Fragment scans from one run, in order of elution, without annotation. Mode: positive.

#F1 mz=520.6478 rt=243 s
| m/z | rel. int. |
|---|---|
| 102.0627 | 5 |
| 111.0715 | 4 |
| 117.0895 | 8 |
| 121.1007 | 7 |
| 123.1158 | 5 |
| 124.0784 | 18 |
| 125.0957 | 7 |
| 133.0855 | 100 |
| 134.0917 | 7 |
| 150.1358 | 4 |
| 155.1026 | 6 |
| 159.0999 | 6 |
| 160.1006 | 4 |
| 167.0680 | 4 |
| 175.0979 | 7 |
| 177.1115 | 36 |
| 180.0579 | 4 |
| 192.1070 | 4 |
| 218.1005 | 4 |
| 221.1402 | 9 |
| 239.1467 | 6 |
| 270.1543 | 4 |
| 281.0681 | 4 |
| 283.1754 | 5 |
| 287.1617 | 4 |
| 313.0916 | 6 |
| 338.0160 | 4 |
| 503.2858 | 5 |

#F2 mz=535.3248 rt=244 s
| m/z | rel. int. |
|---|---|
| 111.0723 | 19 |
| 115.0894 | 10 |
| 124.0795 | 51 |
| 133.0864 | 100 |
| 134.0910 | 12 |
| 146.0927 | 11 |
| 154.0762 | 10 |
| 166.0883 | 18 |
| 173.1000 | 11 |
| 175.0923 | 18 |
| 177.1106 | 63 |
| 178.1135 | 10 |
| 188.0955 | 15 |
| 213.0875 | 10 |
| 219.1176 | 10 |
| 221.1399 | 25 |
| 265.0729 | 12 |
| 265.1424 | 10 |
| 289.1644 | 12 |
| 297.1466 | 9 |
| 375.9734 | 13 |
| 391.0815 | 10 |
| 437.1673 | 11 |
| 437.2285 | 10 |
| 449.0683 | 11 |
| 463.3158 | 11 |
| 469.1081 | 10 |
| 486.0556 | 12 |

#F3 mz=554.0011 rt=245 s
| m/z | rel. int. |
|---|---|
| 102.0663 | 17 |
| 111.0792 | 6 |
| 117.0917 | 9 |
| 133.0839 | 100 |
| 134.0885 | 11 |
| 146.0634 | 6 |
| 146.0898 | 7 |
| 155.0985 | 8 |
| 166.0909 | 14 |
| 177.1134 | 22 |
| 188.1023 | 12 |
| 195.1179 | 8 |
| 207.0990 | 9 |
| 208.1287 | 9 |
| 209.0434 | 7 |
| 219.1246 | 7 |
| 221.1382 | 18 |
| 243.1630 | 7 |
| 309.1877 | 11 |
| 329.2171 | 7 |
| 332.1952 | 9 |
| 336.1550 | 7 |
| 349.1988 | 9 |
| 369.1688 | 6 |
| 371.2304 | 8 |
| 437.2350 | 10 |
| 469.2965 | 7 |
| 538.2540 | 7 |

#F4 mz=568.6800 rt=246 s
| m/z | rel. int. |
|---|---|
| 102.0667 | 12 |
| 103.0788 | 9 |
| 124.0787 | 9 |
| 131.0675 | 22 |
| 133.0830 | 100 |
| 134.0856 | 9 |
| 144.0789 | 17 |
| 146.0889 | 14 |
| 155.1023 | 12 |
| 175.0935 | 15 |
| 177.1112 | 69 |
| 178.1108 | 10 |
| 188.1000 | 19 |
| 221.1351 | 10 |
| 225.1255 | 9 |
| 240.1094 | 9 |
| 258.0728 | 9 |
| 263.1481 | 9 |
| 265.1652 | 13 |
| 283.1816 | 12 |
| 328.1682 | 10 |
| 419.2267 | 9 |
| 481.2617 | 19 |
| 482.2791 | 11 |
| 520.3218 | 8 |
| 525.2649 | 9 |
| 553.3638 | 9 |
| 556.2959 | 11 |

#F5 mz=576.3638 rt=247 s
| m/z | rel. int. |
|---|---|
| 102.0665 | 20 |
| 114.0746 | 14 |
| 122.0646 | 22 |
| 133.0844 | 78 |
| 134.0858 | 31 |
| 143.0642 | 18 |
| 155.0980 | 20 |
| 168.1072 | 17 |
| 173.1276 | 14 |
| 177.1116 | 100 |
| 221.1357 | 40 |
| 223.1536 | 13 |
| 232.1293 | 14 |
| 237.0990 | 14 |
| 262.1148 | 14 |
| 264.2039 | 18 |
| 277.0887 | 14 |
| 311.0618 | 16 |
| 313.0662 | 14 |
| 323.1583 | 15 |
| 327.2000 | 16 |
| 329.1611 | 15 |
| 336.1919 | 18 |
| 391.1783 | 23 |
| 427.0750 | 14 |
| 454.2405 | 18 |
| 527.2757 | 14 |
| 529.3153 | 16 |

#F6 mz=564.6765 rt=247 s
| m/z | rel. int. |
|---|---|
| 124.0835 | 10 |
| 131.0684 | 25 |
| 133.0856 | 100 |
| 146.0902 | 13 |
| 155.0985 | 9 |
| 168.1157 | 11 |
| 175.0923 | 10 |
| 177.1126 | 58 |
| 201.0877 | 9 |
| 205.0838 | 9 |
| 221.1374 | 14 |
| 240.1639 | 13 |
| 243.1120 | 11 |
| 256.1218 | 11 |
| 265.0897 | 10 |
| 268.1365 | 11 |
| 279.1992 | 11 |
| 309.2133 | 9 |
| 311.1107 | 10 |
| 321.1016 | 9 |
| 327.2065 | 11 |
| 347.1736 | 9 |
| 377.1235 | 10 |
| 402.2104 | 8 |
| 431.1368 | 10 |
| 534.0386 | 11 |
| 543.3242 | 9 |
| 561.1484 | 9 |

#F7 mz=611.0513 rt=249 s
| m/z | rel. int. |
|---|---|
| 115.9658 | 7 |
| 117.0930 | 15 |
| 124.0812 | 26 |
| 133.0875 | 100 |
| 134.0888 | 10 |
| 145.0149 | 6 |
| 146.0864 | 8 |
| 160.1105 | 7 |
| 174.0771 | 11 |
| 175.0697 | 6 |
| 175.1040 | 13 |
| 177.1127 | 57 |
| 188.1010 | 11 |
| 193.0846 | 7 |
| 193.1050 | 7 |
| 221.1396 | 23 |
| 229.1292 | 7 |
| 237.0813 | 6 |
| 239.0797 | 7 |
| 265.1868 | 7 |
| 273.0335 | 7 |
| 281.1819 | 8 |
| 283.1704 | 17 |
| 331.1701 | 7 |
| 380.1722 | 7 |
| 398.2737 | 8 |
| 415.2535 | 7 |
| 579.3054 | 13 |

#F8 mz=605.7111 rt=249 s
| m/z | rel. int. |
|---|---|
| 102.0689 | 31 |
| 113.0704 | 14 |
| 131.0747 | 18 |
| 133.0878 | 100 |
| 134.0924 | 36 |
| 146.0979 | 28 |
| 159.0983 | 26 |
| 165.0732 | 19 |
| 166.0880 | 36 |
| 176.0926 | 19 |
| 177.0667 | 23 |
| 177.1128 | 86 |
| 194.1264 | 15 |
| 218.0992 | 14 |
| 253.1863 | 13 |
| 284.9539 | 14 |
| 294.1172 | 13 |
| 380.1930 | 13 |
| 394.0454 | 15 |
| 400.1961 | 12 |
| 441.0488 | 14 |
| 481.2771 | 15 |
| 513.3014 | 18 |
| 523.2250 | 12 |
| 524.0522 | 15 |
| 525.3014 | 20 |
| 530.1105 | 13 |
| 569.2064 | 15 |

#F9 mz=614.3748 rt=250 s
| m/z | rel. int. |
|---|---|
| 113.0613 | 11 |
| 133.0844 | 100 |
| 137.0639 | 13 |
| 144.0761 | 32 |
| 146.0878 | 14 |
| 155.0975 | 13 |
| 166.0889 | 14 |
| 168.1059 | 14 |
| 177.1098 | 89 |
| 179.1026 | 21 |
| 221.1306 | 22 |
| 224.8810 | 12 |
| 232.1354 | 19 |
| 233.0452 | 10 |
| 251.1188 | 10 |
| 261.1370 | 14 |
| 265.1586 | 10 |
| 276.1141 | 10 |
| 281.1643 | 11 |
| 284.1744 | 12 |
| 289.1076 | 11 |
| 309.1938 | 10 |
| 338.0437 | 10 |
| 361.1394 | 10 |
| 393.1972 | 9 |
| 479.0724 | 12 |
| 481.2456 | 15 |
| 607.3573 | 11 |

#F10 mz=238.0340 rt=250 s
| m/z | rel. int. |
|---|---|
| 97.9914 | 4 |
| 124.0266 | 8 |
| 135.0097 | 3 |
| 136.0224 | 2 |
| 152.1064 | 4 |
| 155.0356 | 3 |
| 165.0689 | 3 |
| 166.9894 | 11 |
| 167.9935 | 100 |
| 168.9953 | 11 |
| 169.9293 | 3 |
| 169.9873 | 18 |
| 170.0994 | 2 |
| 174.2180 | 1 |
| 180.9197 | 4 |
| 181.1642 | 4 |
| 220.1096 | 4 |

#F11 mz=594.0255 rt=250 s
| m/z | rel. int. |
|---|---|
| 102.0639 | 21 |
| 119.0525 | 22 |
| 131.0752 | 30 |
| 133.0812 | 25 |
| 137.1181 | 18 |
| 144.0751 | 42 |
| 153.0860 | 14 |
| 165.0515 | 17 |
| 177.1096 | 37 |
| 238.1689 | 14 |
| 259.0811 | 20 |
| 287.0499 | 100 |
| 291.1756 | 13 |
| 314.1478 | 13 |
| 317.2087 | 18 |
| 336.1362 | 15 |
| 359.2777 | 13 |
| 360.9594 | 22 |
| 368.2220 | 16 |
| 397.2452 | 19 |
| 436.2961 | 13 |
| 437.0800 | 14 |
| 496.6755 | 24 |
| 505.1707 | 14 |
| 512.1187 | 20 |
| 555.2758 | 13 |
| 578.2859 | 23 |
| 591.2284 | 16 |

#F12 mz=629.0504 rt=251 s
| m/z | rel. int. |
|---|---|
| 113.0559 | 13 |
| 117.0931 | 21 |
| 131.0677 | 12 |
| 133.0856 | 100 |
| 146.0940 | 15 |
| 155.1049 | 16 |
| 159.1013 | 17 |
| 161.1197 | 11 |
| 166.0880 | 29 |
| 174.0716 | 13 |
| 175.0973 | 18 |
| 177.1134 | 29 |
| 188.1026 | 13 |
| 205.1481 | 14 |
| 221.1384 | 32 |
| 240.1094 | 13 |
| 256.8284 | 11 |
| 279.8595 | 12 |
| 283.1682 | 25 |
| 331.1018 | 11 |
| 428.2025 | 10 |
| 437.2241 | 22 |
| 438.2371 | 12 |
| 509.2246 | 11 |
| 512.2557 | 11 |
| 531.7408 | 17 |
| 568.1172 | 13 |
| 594.8272 | 15 |

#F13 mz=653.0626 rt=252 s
| m/z | rel. int. |
|---|---|
| 102.0631 | 10 |
| 111.0619 | 13 |
| 115.0747 | 13 |
| 132.0720 | 10 |
| 133.0854 | 100 |
| 134.0878 | 19 |
| 146.0913 | 38 |
| 155.1031 | 23 |
| 175.0795 | 10 |
| 177.1135 | 61 |
| 178.1172 | 11 |
| 184.0572 | 10 |
| 188.1043 | 28 |
| 219.1261 | 13 |
| 221.1356 | 35 |
| 223.1501 | 10 |
| 239.1472 | 12 |
| 265.1594 | 17 |
| 284.0858 | 14 |
| 330.2375 | 10 |
| 393.2091 | 13 |
| 425.0698 | 11 |
| 451.3249 | 11 |
| 460.0516 | 10 |
| 606.9841 | 10 |
| 635.3798 | 11 |
| 650.8324 | 10 |
| 651.0172 | 13 |

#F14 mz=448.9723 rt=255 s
| m/z | rel. int. |
|---|---|
| 133.0850 | 2 |
| 165.9884 | 2 |
| 181.9703 | 10 |
| 183.9624 | 2 |
| 205.1554 | 2 |
| 205.9511 | 2 |
| 207.1448 | 3 |
| 216.0005 | 2 |
| 218.0488 | 2 |
| 225.0923 | 4 |
| 227.1087 | 2 |
| 233.0622 | 3 |
| 233.1067 | 3 |
| 233.9656 | 4 |
| 235.9804 | 100 |
| 236.9811 | 13 |
| 237.9756 | 6 |
| 240.1072 | 3 |
| 240.9475 | 3 |
| 243.0994 | 2 |
| 243.9757 | 3 |
| 250.9820 | 2 |
| 275.9656 | 2 |
| 284.9545 | 2 |
| 293.1814 | 2 |
| 324.1934 | 2 |
| 349.2156 | 2 |
| 351.2045 | 3 |

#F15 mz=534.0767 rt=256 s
| m/z | rel. int. |
|---|---|
| 99.9863 | 16 |
| 102.0638 | 13 |
| 117.0901 | 31 |
| 122.0616 | 12 |
| 124.0760 | 16 |
| 133.0850 | 100 |
| 142.0872 | 12 |
| 146.0900 | 18 |
| 155.1026 | 18 |
| 165.0554 | 9 |
| 166.0921 | 11 |
| 177.1086 | 28 |
| 179.1319 | 9 |
| 221.1396 | 18 |
| 223.1575 | 13 |
| 237.0684 | 9 |
| 243.1208 | 10 |
| 258.1425 | 9 |
| 265.1620 | 13 |
| 283.1365 | 12 |
| 310.1850 | 11 |
| 314.1376 | 9 |
| 359.9900 | 10 |
| 363.1553 | 10 |
| 411.2954 | 9 |
| 481.2495 | 11 |
| 497.2379 | 14 |
| 532.2883 | 9 |

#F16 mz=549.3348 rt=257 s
| m/z | rel. int. |
|---|---|
| 103.0703 | 5 |
| 117.0544 | 8 |
| 124.0822 | 7 |
| 133.0860 | 100 |
| 135.0040 | 6 |
| 146.0906 | 6 |
| 155.1026 | 8 |
| 157.0562 | 5 |
| 175.0987 | 8 |
| 177.1110 | 35 |
| 178.1155 | 5 |
| 213.1630 | 5 |
| 239.1453 | 5 |
| 243.1253 | 6 |
| 246.1505 | 5 |
| 257.1328 | 5 |
| 277.1004 | 5 |
| 305.1667 | 5 |
| 309.1907 | 11 |
| 337.0984 | 5 |
| 360.6622 | 6 |
| 374.1810 | 5 |
| 393.2050 | 6 |
| 437.2321 | 6 |
| 443.2886 | 5 |
| 457.1521 | 5 |
| 495.9424 | 7 |
| 524.4819 | 6 |

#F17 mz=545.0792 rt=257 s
| m/z | rel. int. |
|---|---|
| 102.0678 | 10 |
| 122.0635 | 10 |
| 131.0711 | 20 |
| 133.0856 | 100 |
| 134.1007 | 13 |
| 144.0719 | 7 |
| 146.0950 | 14 |
| 152.0556 | 11 |
| 155.1035 | 9 |
| 159.1070 | 17 |
| 166.0923 | 15 |
| 167.1009 | 7 |
| 177.1125 | 25 |
| 178.1212 | 10 |
| 184.9331 | 9 |
| 190.1204 | 10 |
| 221.1384 | 17 |
| 283.1769 | 10 |
| 284.1593 | 7 |
| 311.2151 | 7 |
| 342.6881 | 8 |
| 383.1878 | 9 |
| 397.2412 | 8 |
| 426.0986 | 8 |
| 426.9802 | 13 |
| 438.1904 | 8 |
| 494.2606 | 9 |
| 503.3269 | 9 |

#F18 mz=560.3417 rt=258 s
| m/z | rel. int. |
|---|---|
| 102.0661 | 10 |
| 111.0734 | 11 |
| 113.0601 | 15 |
| 115.0746 | 10 |
| 124.0742 | 9 |
| 133.0833 | 100 |
| 134.0873 | 30 |
| 137.0609 | 11 |
| 142.0860 | 12 |
| 146.0911 | 29 |
| 159.1040 | 8 |
| 161.0806 | 8 |
| 177.1086 | 27 |
| 178.1153 | 16 |
| 179.0297 | 10 |
| 179.1349 | 9 |
| 183.9811 | 9 |
| 195.1164 | 11 |
| 221.1370 | 27 |
| 226.0957 | 11 |
| 239.1479 | 14 |
| 265.1622 | 12 |
| 309.2001 | 9 |
| 409.1742 | 10 |
| 415.2567 | 11 |
| 448.1269 | 10 |
| 486.2453 | 12 |
| 524.1909 | 9 |

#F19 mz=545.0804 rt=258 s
| m/z | rel. int. |
|---|---|
| 131.0718 | 11 |
| 133.0856 | 100 |
| 134.0917 | 14 |
| 137.0622 | 23 |
| 144.0748 | 13 |
| 175.1034 | 10 |
| 177.1107 | 46 |
| 180.1010 | 12 |
| 188.1079 | 19 |
| 203.0690 | 16 |
| 214.0490 | 13 |
| 233.0709 | 11 |
| 239.1512 | 14 |
| 274.0521 | 11 |
| 275.1888 | 11 |
| 315.1609 | 11 |
| 329.1562 | 11 |
| 348.1796 | 11 |
| 370.9868 | 10 |
| 391.0927 | 12 |
| 405.2078 | 12 |
| 405.9860 | 15 |
| 412.2035 | 13 |
| 425.2304 | 12 |
| 452.2942 | 11 |
| 510.2295 | 15 |
| 525.2947 | 10 |
| 527.3066 | 11 |

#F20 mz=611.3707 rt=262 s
| m/z | rel. int. |
|---|---|
| 113.0619 | 6 |
| 117.0901 | 8 |
| 118.0974 | 6 |
| 124.0796 | 14 |
| 131.0711 | 8 |
| 133.0849 | 100 |
| 136.1019 | 6 |
| 144.0668 | 8 |
| 146.0941 | 8 |
| 155.0974 | 22 |
| 166.0887 | 17 |
| 168.0910 | 5 |
| 174.0721 | 7 |
| 177.1121 | 44 |
| 182.0671 | 6 |
| 193.1100 | 7 |
| 221.1418 | 12 |
| 223.1546 | 6 |
| 243.1242 | 7 |
| 283.2236 | 5 |
| 349.1850 | 6 |
| 359.1907 | 6 |
| 371.2343 | 11 |
| 415.2487 | 5 |
| 445.1504 | 6 |
| 446.1626 | 6 |
| 483.2464 | 7 |
| 597.3755 | 5 |

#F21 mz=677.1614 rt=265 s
| m/z | rel. int. |
|---|---|
| 102.0658 | 11 |
| 117.0927 | 19 |
| 124.0807 | 26 |
| 131.0715 | 10 |
| 133.0839 | 100 |
| 144.0779 | 10 |
| 155.1002 | 18 |
| 166.0921 | 16 |
| 168.1022 | 7 |
| 174.0865 | 7 |
| 175.0971 | 15 |
| 177.1118 | 85 |
| 178.1115 | 8 |
| 190.1175 | 6 |
| 195.1334 | 10 |
| 203.1283 | 8 |
| 214.0450 | 7 |
| 221.1386 | 36 |
| 222.1410 | 10 |
| 253.1272 | 6 |
| 287.1418 | 7 |
| 309.1830 | 9 |
| 353.2051 | 13 |
| 481.2756 | 7 |
| 484.0239 | 10 |
| 529.3325 | 6 |
| 551.3130 | 8 |
| 572.7230 | 6 |

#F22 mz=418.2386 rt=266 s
| m/z | rel. int. |
|---|---|
| 100.1130 | 8 |
| 107.0473 | 31 |
| 167.1462 | 5 |
| 177.0693 | 8 |
| 185.0974 | 15 |
| 186.1331 | 6 |
| 193.0824 | 7 |
| 195.0748 | 10 |
| 198.0637 | 6 |
| 202.1684 | 5 |
| 206.1495 | 67 |
| 207.1532 | 8 |
| 213.0892 | 100 |
| 213.1389 | 13 |
| 214.0543 | 6 |
| 214.0971 | 6 |
| 215.0945 | 10 |
| 219.1504 | 6 |
| 233.1040 | 5 |
| 240.1096 | 7 |
| 258.0442 | 8 |
| 312.1849 | 11 |
| 348.1418 | 7 |
| 352.7564 | 7 |
| 359.0070 | 8 |
| 375.0903 | 5 |
| 398.2650 | 5 |
| 418.2359 | 17 |

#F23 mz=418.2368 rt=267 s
| m/z | rel. int. |
|---|---|
| 107.0492 | 33 |
| 133.9682 | 10 |
| 157.0608 | 12 |
| 157.0877 | 13 |
| 170.0296 | 19 |
| 174.1033 | 13 |
| 185.0119 | 14 |
| 189.0412 | 10 |
| 206.1508 | 58 |
| 207.1415 | 12 |
| 213.0578 | 11 |
| 213.0905 | 100 |
| 214.0818 | 10 |
| 219.1363 | 8 |
| 225.0886 | 22 |
| 226.0948 | 36 |
| 228.9336 | 11 |
| 234.1073 | 13 |
| 270.1931 | 12 |
| 288.0497 | 15 |
| 291.2337 | 17 |
| 310.1797 | 13 |
| 334.9663 | 10 |
| 339.2318 | 11 |
| 350.1521 | 19 |
| 371.2807 | 9 |
| 389.9927 | 9 |
| 410.2394 | 11 |

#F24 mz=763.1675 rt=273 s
| m/z | rel. int. |
|---|---|
| 109.0299 | 8 |
| 117.0880 | 5 |
| 139.0492 | 7 |
| 147.0427 | 48 |
| 148.0467 | 5 |
| 149.0345 | 7 |
| 169.0229 | 14 |
| 175.0858 | 8 |
| 185.0221 | 5 |
| 199.0993 | 6 |
| 218.1428 | 6 |
| 229.0341 | 6 |
| 237.1032 | 8 |
| 247.0944 | 8 |
| 283.0939 | 5 |
| 302.0943 | 7 |
| 309.0325 | 8 |
| 313.0613 | 8 |
| 343.0330 | 6 |
| 366.1075 | 6 |
| 400.0148 | 6 |
| 477.1157 | 100 |
| 478.1194 | 37 |
| 479.1244 | 9 |
| 561.3632 | 5 |
| 637.3285 | 6 |
| 724.9928 | 6 |
| 763.1593 | 19 |

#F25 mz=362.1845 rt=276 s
| m/z | rel. int. |
|---|---|
| 107.0443 | 11 |
| 123.1139 | 8 |
| 132.1078 | 9 |
| 138.9422 | 7 |
| 167.0037 | 25 |
| 184.0739 | 16 |
| 185.0099 | 100 |
| 198.0742 | 8 |
| 203.0229 | 74 |
| 204.0249 | 26 |
| 208.1815 | 9 |
| 221.0353 | 28 |
| 232.0881 | 9 |
| 237.0887 | 7 |
| 241.9550 | 7 |
| 248.1174 | 89 |
| 251.9851 | 7 |
| 257.1180 | 23 |
| 258.1309 | 9 |
| 259.9094 | 7 |
| 285.1026 | 35 |
| 289.1238 | 10 |
| 291.0661 | 8 |
| 303.0124 | 7 |
| 313.0551 | 9 |
| 317.9995 | 9 |
| 351.0998 | 7 |
| 360.1927 | 8 |

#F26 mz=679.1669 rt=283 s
| m/z | rel. int. |
|---|---|
| 109.0278 | 11 |
| 115.0845 | 9 |
| 119.0452 | 9 |
| 127.0381 | 11 |
| 133.0855 | 18 |
| 147.0420 | 100 |
| 147.1363 | 10 |
| 148.0197 | 9 |
| 152.0715 | 10 |
| 159.1022 | 8 |
| 177.1118 | 9 |
| 182.0883 | 9 |
| 185.0597 | 8 |
| 201.0510 | 12 |
| 211.0158 | 9 |
| 215.0871 | 10 |
| 221.1371 | 9 |
| 231.0602 | 19 |
| 267.0915 | 10 |
| 287.0533 | 30 |
| 328.1166 | 9 |
| 337.0889 | 8 |
| 340.0883 | 9 |
| 407.1098 | 9 |
| 411.0612 | 10 |
| 425.1594 | 12 |
| 445.1281 | 8 |
| 499.0898 | 11 |

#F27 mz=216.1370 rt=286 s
| m/z | rel. int. |
|---|---|
| 116.0479 | 16 |
| 121.0286 | 8 |
| 126.9615 | 8 |
| 134.0044 | 16 |
| 134.0603 | 100 |
| 134.0935 | 4 |
| 135.0596 | 6 |
| 136.0091 | 11 |
| 152.0164 | 17 |
| 152.9660 | 8 |
| 153.9778 | 20 |
| 154.9788 | 8 |
| 172.0594 | 9 |
| 181.0654 | 7 |
| 181.9727 | 70 |
| 182.9769 | 13 |
| 183.9690 | 6 |
| 184.9647 | 6 |
| 216.1338 | 15 |

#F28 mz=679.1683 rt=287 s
| m/z | rel. int. |
|---|---|
| 119.0501 | 12 |
| 133.0459 | 4 |
| 146.9743 | 5 |
| 147.0403 | 100 |
| 148.0484 | 13 |
| 173.1212 | 5 |
| 207.0731 | 4 |
| 226.0835 | 3 |
| 230.1196 | 4 |
| 236.9252 | 5 |
| 283.1808 | 4 |
| 287.0033 | 4 |
| 287.0493 | 23 |
| 288.0635 | 7 |
| 291.1512 | 3 |
| 293.1750 | 3 |
| 294.1443 | 6 |
| 315.1281 | 4 |
| 333.6941 | 3 |
| 373.2262 | 4 |
| 375.2295 | 5 |
| 395.1185 | 6 |
| 413.1243 | 4 |
| 508.9426 | 5 |
| 523.1310 | 4 |
| 551.6869 | 4 |
| 595.2654 | 5 |
| 637.2629 | 4 |

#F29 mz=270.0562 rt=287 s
| m/z | rel. int. |
|---|---|
| 100.1084 | 21 |
| 107.0895 | 12 |
| 119.0483 | 48 |
| 123.0783 | 15 |
| 124.0244 | 10 |
| 126.0557 | 15 |
| 137.0586 | 10 |
| 143.1178 | 10 |
| 145.0990 | 11 |
| 166.9717 | 9 |
| 167.9926 | 62 |
| 168.9959 | 7 |
| 169.9929 | 7 |
| 184.0887 | 14 |
| 192.0968 | 9 |
| 197.0577 | 12 |
| 209.0181 | 10 |
| 210.1886 | 10 |
| 215.9772 | 11 |
| 217.0772 | 11 |
| 224.0552 | 15 |
| 225.1328 | 12 |
| 225.1960 | 100 |
| 226.1953 | 24 |
| 242.0683 | 9 |
| 252.0449 | 7 |
| 252.1747 | 14 |
| 254.1945 | 7 |

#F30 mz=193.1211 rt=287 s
| m/z | rel. int. |
|---|---|
| 135.0070 | 18 |
| 135.0448 | 36 |
| 137.0620 | 33 |
| 138.0710 | 15 |
| 150.0892 | 13 |
| 159.0563 | 24 |
| 165.0215 | 15 |
| 177.1634 | 15 |
| 191.1355 | 12 |
| 193.1194 | 100 |

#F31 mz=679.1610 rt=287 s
| m/z | rel. int. |
|---|---|
| 97.0356 | 18 |
| 143.0678 | 12 |
| 147.0442 | 100 |
| 156.0784 | 14 |
| 163.1463 | 11 |
| 177.1159 | 14 |
| 200.1633 | 11 |
| 220.1715 | 9 |
| 228.1694 | 11 |
| 229.1035 | 10 |
| 238.0304 | 9 |
| 245.1077 | 10 |
| 267.0028 | 16 |
| 283.0956 | 9 |
| 283.1663 | 13 |
| 287.0567 | 43 |
| 315.1284 | 12 |
| 335.1540 | 10 |
| 355.1677 | 12 |
| 364.1662 | 11 |
| 393.0810 | 9 |
| 404.2001 | 9 |
| 415.1338 | 11 |
| 468.2133 | 9 |
| 533.9719 | 11 |
| 546.6000 | 12 |
| 586.9490 | 9 |
| 622.0260 | 10 |

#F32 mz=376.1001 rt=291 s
| m/z | rel. int. |
|---|---|
| 96.0857 | 14 |
| 116.0702 | 16 |
| 123.0804 | 12 |
| 131.0468 | 14 |
| 136.0195 | 27 |
| 141.0658 | 15 |
| 147.0353 | 16 |
| 154.0786 | 26 |
| 165.0708 | 21 |
| 169.0962 | 91 |
| 177.0911 | 12 |
| 179.0842 | 34 |
| 181.1014 | 15 |
| 182.0709 | 33 |
| 197.0914 | 100 |
| 198.0963 | 30 |
| 199.1086 | 13 |
| 204.0680 | 17 |
| 207.0786 | 14 |
| 210.1276 | 13 |
| 216.1438 | 12 |
| 217.0916 | 13 |
| 221.0880 | 13 |
| 225.0420 | 13 |
| 225.0926 | 64 |
| 237.1372 | 13 |
| 260.1040 | 12 |
| 329.0531 | 13 |

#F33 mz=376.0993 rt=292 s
| m/z | rel. int. |
|---|---|
| 126.0502 | 13 |
| 131.0475 | 27 |
| 150.0006 | 35 |
| 156.0960 | 14 |
| 157.0708 | 14 |
| 165.0775 | 20 |
| 169.1005 | 87 |
| 170.1036 | 15 |
| 171.0793 | 31 |
| 179.0258 | 15 |
| 179.0842 | 42 |
| 180.9374 | 23 |
| 181.0356 | 16 |
| 197.0933 | 100 |
| 198.1027 | 23 |
| 208.0900 | 15 |
| 211.1357 | 17 |
| 225.0863 | 22 |
| 244.1156 | 20 |
| 257.1144 | 14 |
| 257.1932 | 14 |
| 262.1192 | 14 |
| 277.1468 | 20 |
| 282.0614 | 15 |
| 292.0596 | 16 |
| 317.1738 | 13 |
| 327.0800 | 13 |
| 330.1818 | 13 |

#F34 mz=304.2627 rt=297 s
| m/z | rel. int. |
|---|---|
| 107.0638 | 2 |
| 125.0922 | 1 |
| 158.0481 | 1 |
| 164.1019 | 2 |
| 166.1217 | 18 |
| 167.1263 | 1 |
| 169.0999 | 1 |
| 191.1098 | 1 |
| 192.1325 | 1 |
| 193.0539 | 1 |
| 203.0265 | 2 |
| 206.1494 | 3 |
| 213.0861 | 1 |
| 220.1680 | 1 |
| 221.1789 | 19 |
| 221.9829 | 1 |
| 222.1831 | 100 |
| 222.2341 | 1 |
| 223.1854 | 16 |
| 224.1868 | 4 |
| 227.1420 | 1 |
| 241.2317 | 4 |
| 242.2597 | 1 |
| 262.1419 | 1 |
| 286.0664 | 1 |
| 287.1047 | 2 |
| 304.2641 | 15 |

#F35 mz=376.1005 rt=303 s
| m/z | rel. int. |
|---|---|
| 105.0684 | 10 |
| 107.0874 | 21 |
| 117.0682 | 15 |
| 131.0911 | 13 |
| 137.0900 | 11 |
| 154.0802 | 12 |
| 158.9004 | 11 |
| 169.0173 | 13 |
| 169.0979 | 37 |
| 169.1206 | 14 |
| 173.1306 | 16 |
| 179.0807 | 12 |
| 181.0599 | 11 |
| 182.0724 | 17 |
| 194.0363 | 14 |
| 197.0953 | 100 |
| 205.0246 | 12 |
| 207.0894 | 15 |
| 217.0206 | 11 |
| 225.0829 | 22 |
| 239.0391 | 10 |
| 244.1069 | 11 |
| 244.1315 | 17 |
| 244.1813 | 13 |
| 289.1979 | 10 |
| 292.2231 | 10 |
| 331.1163 | 12 |
| 358.1553 | 10 |

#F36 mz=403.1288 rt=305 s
| m/z | rel. int. |
|---|---|
| 107.0507 | 5 |
| 119.0460 | 8 |
| 121.0626 | 4 |
| 133.9743 | 4 |
| 134.1050 | 4 |
| 147.1168 | 4 |
| 150.1337 | 5 |
| 157.1016 | 4 |
| 163.0151 | 4 |
| 165.9798 | 13 |
| 167.0820 | 5 |
| 181.0299 | 4 |
| 186.0394 | 4 |
| 188.1531 | 6 |
| 191.0363 | 5 |
| 203.1750 | 4 |
| 205.0035 | 5 |
| 217.0828 | 4 |
| 235.1472 | 4 |
| 299.1045 | 4 |
| 316.1933 | 4 |
| 321.0519 | 100 |
| 322.0509 | 23 |
| 323.0528 | 11 |
| 324.0579 | 3 |
| 395.0157 | 5 |
| 401.2519 | 4 |
| 403.1257 | 8 |

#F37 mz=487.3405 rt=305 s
| m/z | rel. int. |
|---|---|
| 97.0651 | 12 |
| 112.1159 | 13 |
| 121.0629 | 14 |
| 125.0926 | 13 |
| 144.9559 | 15 |
| 159.1157 | 14 |
| 171.1145 | 23 |
| 189.1689 | 12 |
| 195.1127 | 12 |
| 211.1486 | 13 |
| 230.1997 | 13 |
| 233.1517 | 33 |
| 234.1643 | 13 |
| 235.1707 | 13 |
| 243.1402 | 14 |
| 284.1834 | 19 |
| 285.1861 | 13 |
| 291.1508 | 12 |
| 314.1792 | 12 |
| 327.2293 | 12 |
| 389.0636 | 13 |
| 441.3412 | 13 |
| 442.3472 | 28 |
| 451.3275 | 19 |
| 469.3400 | 14 |
| 470.3344 | 14 |
| 485.3581 | 25 |
| 487.3362 | 100 |

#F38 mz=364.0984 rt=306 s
| m/z | rel. int. |
|---|---|
| 109.1029 | 15 |
| 141.0662 | 19 |
| 158.9967 | 12 |
| 164.0141 | 12 |
| 167.0856 | 17 |
| 168.0907 | 14 |
| 177.1244 | 11 |
| 190.1194 | 13 |
| 195.0800 | 30 |
| 207.9779 | 16 |
| 211.0711 | 16 |
| 213.0873 | 100 |
| 218.1207 | 11 |
| 244.0449 | 20 |
| 250.1765 | 12 |
| 253.0338 | 12 |
| 254.0549 | 12 |
| 257.0559 | 14 |
| 260.0881 | 11 |
| 263.1848 | 14 |
| 275.0392 | 13 |
| 277.1561 | 18 |
| 282.0703 | 17 |
| 311.0683 | 13 |
| 332.2469 | 14 |
| 342.1868 | 13 |
| 349.1963 | 13 |
| 362.2322 | 14 |

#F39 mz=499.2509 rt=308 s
| m/z | rel. int. |
|---|---|
| 133.0621 | 5 |
| 171.0663 | 5 |
| 177.0893 | 6 |
| 179.0397 | 6 |
| 187.1480 | 5 |
| 203.1288 | 5 |
| 212.9369 | 5 |
| 224.2339 | 5 |
| 238.0917 | 5 |
| 240.0885 | 6 |
| 248.1503 | 5 |
| 253.0921 | 9 |
| 253.1105 | 8 |
| 281.0901 | 7 |
| 282.0910 | 10 |
| 299.0827 | 7 |
| 331.1526 | 7 |
| 340.2769 | 6 |
| 348.2664 | 5 |
| 360.2631 | 5 |
| 364.9795 | 5 |
| 375.1154 | 5 |
| 416.0785 | 8 |
| 435.1137 | 5 |
| 466.1059 | 6 |
| 497.2734 | 5 |
| 497.3168 | 7 |
| 499.2528 | 100 |

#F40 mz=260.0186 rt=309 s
| m/z | rel. int. |
|---|---|
| 117.0503 | 4 |
| 122.0000 | 4 |
| 123.0120 | 5 |
| 128.0590 | 5 |
| 138.9633 | 4 |
| 145.0134 | 6 |
| 156.1311 | 8 |
| 157.0881 | 5 |
| 161.0296 | 7 |
| 161.0847 | 3 |
| 163.0329 | 4 |
| 164.0661 | 8 |
| 164.9747 | 5 |
| 165.9765 | 100 |
| 166.9826 | 86 |
| 167.9763 | 9 |
| 168.9824 | 4 |
| 175.0013 | 4 |
| 179.1065 | 5 |
| 188.0578 | 5 |
| 189.0260 | 3 |
| 195.1348 | 5 |
| 213.1499 | 6 |
| 226.0877 | 4 |
| 227.0432 | 18 |
| 240.0617 | 4 |
| 241.1492 | 5 |
| 260.0191 | 63 |

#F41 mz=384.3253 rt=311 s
| m/z | rel. int. |
|---|---|
| 105.0672 | 13 |
| 117.0741 | 12 |
| 131.0840 | 20 |
| 141.0676 | 11 |
| 143.0823 | 15 |
| 144.0763 | 13 |
| 145.1006 | 10 |
| 147.0838 | 16 |
| 165.0851 | 14 |
| 169.0972 | 26 |
| 178.0258 | 12 |
| 197.1323 | 12 |
| 201.1697 | 12 |
| 203.1028 | 11 |
| 215.1441 | 22 |
| 217.0078 | 15 |
| 219.0498 | 14 |
| 221.0763 | 11 |
| 225.1643 | 12 |
| 235.1035 | 12 |
| 295.1021 | 13 |
| 301.0840 | 43 |
| 303.1903 | 11 |
| 314.1796 | 12 |
| 323.1094 | 12 |
| 343.2691 | 13 |
| 359.1408 | 13 |
| 384.3292 | 100 |

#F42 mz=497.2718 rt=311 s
| m/z | rel. int. |
|---|---|
| 123.1180 | 14 |
| 166.1115 | 18 |
| 167.0781 | 12 |
| 170.0562 | 11 |
| 177.1319 | 13 |
| 186.0108 | 13 |
| 197.0886 | 16 |
| 197.1259 | 13 |
| 203.1763 | 16 |
| 215.0882 | 13 |
| 233.1613 | 13 |
| 248.1455 | 16 |
| 250.0243 | 11 |
| 265.0927 | 14 |
| 267.1216 | 11 |
| 268.1639 | 17 |
| 287.2434 | 13 |
| 291.1705 | 13 |
| 317.1322 | 11 |
| 328.1247 | 18 |
| 331.2175 | 12 |
| 341.2437 | 16 |
| 346.1378 | 13 |
| 351.2153 | 17 |
| 371.1456 | 11 |
| 375.2382 | 12 |
| 476.2784 | 12 |
| 497.2693 | 100 |

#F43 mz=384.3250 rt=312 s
| m/z | rel. int. |
|---|---|
| 105.0677 | 19 |
| 117.0695 | 22 |
| 119.0505 | 11 |
| 131.0825 | 18 |
| 137.0590 | 16 |
| 145.1052 | 18 |
| 151.0687 | 14 |
| 155.0891 | 15 |
| 157.0982 | 17 |
| 167.0822 | 14 |
| 173.0969 | 14 |
| 206.1080 | 14 |
| 213.0926 | 11 |
| 215.1404 | 14 |
| 227.1784 | 14 |
| 229.0803 | 11 |
| 235.0133 | 16 |
| 245.0732 | 11 |
| 247.0901 | 11 |
| 257.1833 | 12 |
| 284.9475 | 11 |
| 305.1552 | 13 |
| 306.1023 | 18 |
| 312.1905 | 11 |
| 321.1866 | 11 |
| 346.2584 | 11 |
| 368.2164 | 11 |
| 384.3258 | 100 |

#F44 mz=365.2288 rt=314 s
| m/z | rel. int. |
|---|---|
| 107.0465 | 25 |
| 107.1042 | 12 |
| 119.0477 | 14 |
| 119.0630 | 13 |
| 130.1551 | 19 |
| 151.0821 | 15 |
| 152.0715 | 17 |
| 153.1291 | 18 |
| 157.0700 | 17 |
| 166.1195 | 12 |
| 168.9969 | 17 |
| 170.0760 | 18 |
| 171.0821 | 21 |
| 173.0377 | 12 |
| 184.0213 | 18 |
| 185.0945 | 52 |
| 188.0006 | 13 |
| 196.0858 | 14 |
| 200.0694 | 15 |
| 213.0892 | 100 |
| 214.0958 | 26 |
| 247.0527 | 13 |
| 252.1039 | 13 |
| 268.0963 | 12 |
| 286.1750 | 16 |
| 322.2084 | 12 |
| 363.1645 | 13 |
| 365.2319 | 31 |

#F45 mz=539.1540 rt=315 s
| m/z | rel. int. |
|---|---|
| 124.8462 | 14 |
| 125.0447 | 14 |
| 129.0716 | 16 |
| 130.0886 | 16 |
| 138.0536 | 19 |
| 144.0803 | 18 |
| 147.0414 | 100 |
| 155.0862 | 21 |
| 187.1732 | 15 |
| 201.1841 | 16 |
| 214.1545 | 47 |
| 215.1712 | 20 |
| 241.1847 | 17 |
| 242.2010 | 14 |
| 259.1315 | 18 |
| 264.0566 | 18 |
| 324.1826 | 13 |
| 343.2580 | 15 |
| 353.1696 | 20 |
| 361.1936 | 18 |
| 476.2248 | 23 |
| 477.2285 | 21 |
| 478.2317 | 16 |
| 481.2514 | 15 |
| 518.2582 | 17 |
| 524.2928 | 16 |
| 536.2548 | 26 |
| 537.2481 | 30 |

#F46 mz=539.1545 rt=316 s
| m/z | rel. int. |
|---|---|
| 109.1004 | 19 |
| 135.1178 | 15 |
| 147.0426 | 100 |
| 149.0915 | 19 |
| 151.0374 | 20 |
| 166.0635 | 18 |
| 170.0706 | 17 |
| 171.1018 | 17 |
| 175.1129 | 15 |
| 184.0710 | 22 |
| 198.1285 | 18 |
| 212.9919 | 16 |
| 214.1561 | 29 |
| 229.2059 | 17 |
| 283.1696 | 16 |
| 296.1517 | 17 |
| 313.1427 | 15 |
| 334.1778 | 15 |
| 341.1387 | 19 |
| 343.0038 | 25 |
| 356.1875 | 20 |
| 416.2030 | 24 |
| 424.0630 | 15 |
| 476.2306 | 42 |
| 478.2145 | 22 |
| 491.2803 | 17 |
| 518.3156 | 15 |
| 536.2563 | 31 |

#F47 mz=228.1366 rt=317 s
| m/z | rel. int. |
|---|---|
| 102.0958 | 9 |
| 105.0646 | 5 |
| 111.0441 | 7 |
| 112.9911 | 8 |
| 125.0513 | 5 |
| 128.0307 | 8 |
| 128.0487 | 32 |
| 141.0265 | 6 |
| 146.0596 | 100 |
| 147.0645 | 28 |
| 147.0992 | 12 |
| 149.0933 | 7 |
| 149.1070 | 6 |
| 155.0625 | 5 |
| 164.0880 | 7 |
| 165.0653 | 7 |
| 165.9822 | 5 |
| 169.0557 | 10 |
| 173.0584 | 8 |
| 173.1182 | 4 |
| 180.1795 | 2 |
| 183.0887 | 11 |
| 186.1378 | 2 |
| 196.0747 | 7 |
| 203.0289 | 6 |
| 205.0209 | 7 |

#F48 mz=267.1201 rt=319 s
| m/z | rel. int. |
|---|---|
| 120.0550 | 9 |
| 121.0999 | 4 |
| 157.0788 | 10 |
| 159.0327 | 12 |
| 162.1070 | 13 |
| 167.9924 | 100 |
| 168.9989 | 12 |
| 169.9870 | 11 |
| 171.0927 | 7 |
| 181.9695 | 7 |
| 183.0025 | 10 |
| 188.9208 | 11 |
| 209.9977 | 9 |
| 219.1321 | 16 |
| 224.0454 | 10 |
| 234.0001 | 7 |
| 239.0194 | 14 |

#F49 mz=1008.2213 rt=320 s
| m/z | rel. int. |
|---|---|
| 147.0412 | 14 |
| 148.0404 | 4 |
| 179.0280 | 4 |
| 199.0413 | 4 |
| 214.0932 | 4 |
| 217.0620 | 3 |
| 227.1601 | 4 |
| 249.1122 | 4 |
| 298.1425 | 4 |
| 329.0848 | 5 |
| 333.1910 | 3 |
| 348.0999 | 3 |
| 379.1435 | 4 |
| 483.1621 | 3 |
| 540.0151 | 3 |
| 567.3518 | 6 |
| 621.8308 | 4 |
| 622.0305 | 100 |
| 623.0266 | 18 |
| 645.1055 | 4 |
| 674.6501 | 3 |
| 684.5162 | 3 |
| 711.1198 | 4 |
| 734.1852 | 4 |
| 746.1400 | 3 |
| 847.2142 | 4 |
| 885.1530 | 4 |
| 950.1491 | 3 |

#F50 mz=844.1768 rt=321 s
| m/z | rel. int. |
|---|---|
| 119.0477 | 3 |
| 147.0428 | 100 |
| 147.1432 | 2 |
| 148.0471 | 7 |
| 169.0237 | 4 |
| 255.0576 | 2 |
| 273.0713 | 2 |
| 287.0560 | 5 |
| 295.0514 | 2 |
| 306.1777 | 2 |
| 308.0200 | 2 |
| 329.2418 | 2 |
| 339.0827 | 2 |
| 352.1073 | 2 |
| 355.0818 | 7 |
| 393.1139 | 2 |
| 399.1048 | 2 |
| 415.1092 | 2 |
| 501.1035 | 3 |
| 539.1495 | 8 |
| 540.1595 | 5 |
| 541.1108 | 2 |
| 561.1368 | 29 |
| 561.2221 | 2 |
| 562.1264 | 2 |
| 644.0013 | 2 |
| 787.1896 | 2 |
| 841.3496 | 2 |

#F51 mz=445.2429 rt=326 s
| m/z | rel. int. |
|---|---|
| 101.0580 | 9 |
| 101.0715 | 7 |
| 111.0428 | 31 |
| 126.0282 | 5 |
| 129.0531 | 15 |
| 147.0851 | 5 |
| 155.0700 | 97 |
| 156.0687 | 13 |
| 157.0785 | 5 |
| 157.1033 | 6 |
| 159.1122 | 5 |
| 173.0485 | 6 |
| 173.0801 | 100 |
| 174.0802 | 21 |
| 181.1034 | 5 |
| 188.1496 | 6 |
| 199.0949 | 6 |
| 216.1116 | 5 |
| 217.1048 | 30 |
| 226.0352 | 6 |
| 251.1787 | 6 |
| 255.1557 | 28 |
| 263.1397 | 5 |
| 281.0841 | 5 |
| 345.1516 | 10 |
| 367.1391 | 6 |
| 401.2105 | 10 |
| 408.3853 | 5 |

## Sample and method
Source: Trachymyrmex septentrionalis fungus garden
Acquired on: maXis
Preparation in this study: Fungus gardens extracted with dichloromethane:methanol 2:1; UltiMate 3000 UPLC, Kinetex C18 1.7 um 50x2.1 mm column, maXis Q-TOF, ESI positive.
Study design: Fungus garden extracts from Trachymyrmex septentrionalis ant colonies were profiled by LC-MS/MS to test an ion identity networking workflow. The design is observational across colonies, with methanol blanks and a standard mix.
Run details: material: fungus garden; extract: dichloromethane-methanol 2:1; method: reverse phase C18, ESI positive, maXis Q-TOF; latitude and longitude as deposited: 32.88 N, 81.95 W
Dataset: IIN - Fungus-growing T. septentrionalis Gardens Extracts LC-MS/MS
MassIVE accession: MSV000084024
